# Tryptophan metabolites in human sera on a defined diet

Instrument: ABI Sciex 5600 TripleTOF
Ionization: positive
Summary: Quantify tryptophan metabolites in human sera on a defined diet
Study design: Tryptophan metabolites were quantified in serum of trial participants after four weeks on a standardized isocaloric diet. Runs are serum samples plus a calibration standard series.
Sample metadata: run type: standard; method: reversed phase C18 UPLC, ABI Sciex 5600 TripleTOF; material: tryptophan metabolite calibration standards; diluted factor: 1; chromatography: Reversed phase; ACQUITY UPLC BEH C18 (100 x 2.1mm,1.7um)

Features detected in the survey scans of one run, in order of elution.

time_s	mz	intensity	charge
428	158.018	1.5e2	-
428	327.119	1.4e2	-
428	193.937	1.1e2	-
428	112.087	1.1e2	-
428	151.088	1.0e2	-
428	225.285	9.2e1	-
428	127.089	9.1e1	-
428	123.109	8.5e1	-
428	132.016	8.3e1	-
428	87.051	6.8e1	-
435	144.996	9.5e1	-
437	147.080	2.2e2	-
437	241.281	2.0e2	-
437	201.030	1.6e2	-
437	132.979	1.3e2	-
437	116.980	1.3e2	-
437	223.933	1.3e2	-
437	165.082	9.1e1	-
437	173.998	7.6e1	-
437	178.142	6.7e1	-
442	120.092	2.2e2	-
442	174.098	7.8e1	-
442	195.088	5.0e1	-
444	234.120	1.7e2	-
444	235.019	8.7e1	-
444	196.935	8.7e1	-
444	162.072	5.4e1	-
446	171.119	2.0e2	-
446	158.134	8.7e1	-
446	224.096	6.7e1	-
446	206.049	6.4e1	-
449	303.920	1.8e2	-
449	172.010	1.5e2	-
449	245.915	1.4e2	-
449	158.020	9.6e1	-
449	223.193	9.2e1	-
449	246.890	8.8e1	-
449	97.108	7.4e1	-
449	172.879	7.3e1	-
449	119.098	6.9e1	-
449	207.159	6.5e1	-
449	87.931	3.4e1	-
451	218.891	1.4e2	-
451	143.123	7.8e1	-
451	163.094	6.9e1	-
453	243.912	2.3e2	-
453	262.891	2.1e2	-
453	191.957	1.9e2	-
453	217.886	1.9e2	-
453	194.141	1.8e2	-
453	145.000	1.5e2	-
453	128.082	1.4e2	-
453	218.955	1.2e2	-
453	177.183	1.1e2	-
453	132.974	1.0e2	-
453	209.965	1.0e2	-
453	371.363	1.0e2	-
453	234.890	1.0e2	-
453	207.971	9.5e1	-
453	183.122	9.4e1	-
453	351.350	9.3e1	-
453	155.987	8.6e1	-
453	154.101	8.1e1	-
453	137.110	7.9e1	-
453	102.021	6.8e1	-
453	95.961	4.5e1	-
456	127.971	8.8e1	-
456	156.060	7.7e1	-
456	125.072	7.1e1	-
458	336.171	2.0e2	-
458	383.340	1.7e2	-
458	223.158	1.6e2	-
458	251.157	1.5e2	-
458	253.170	1.4e2	-
458	223.121	1.4e2	-
458	153.107	1.3e2	-
458	134.084	1.3e2	-
458	260.918	1.2e2	-
458	221.140	1.2e2	-
458	187.981	1.1e2	-
458	253.136	1.1e2	-
458	132.000	1.1e2	-
458	146.947	1.0e2	-
458	290.895	9.8e1	-
458	217.185	9.0e1	-
458	201.095	8.9e1	-
458	108.054	8.8e1	-
458	192.970	8.7e1	-
458	175.058	8.0e1	-
458	169.116	7.8e1	-
458	163.128	7.7e1	-
458	168.084	7.1e1	-
458	229.245	6.8e1	-
458	116.972	6.8e1	-
458	158.481	6.6e1	-
458	189.886	6.4e1	-
458	79.061	5.3e1	-
460	137.079	1.1e2	-
460	193.940	5.8e1	-
462	241.912	1.2e2	-
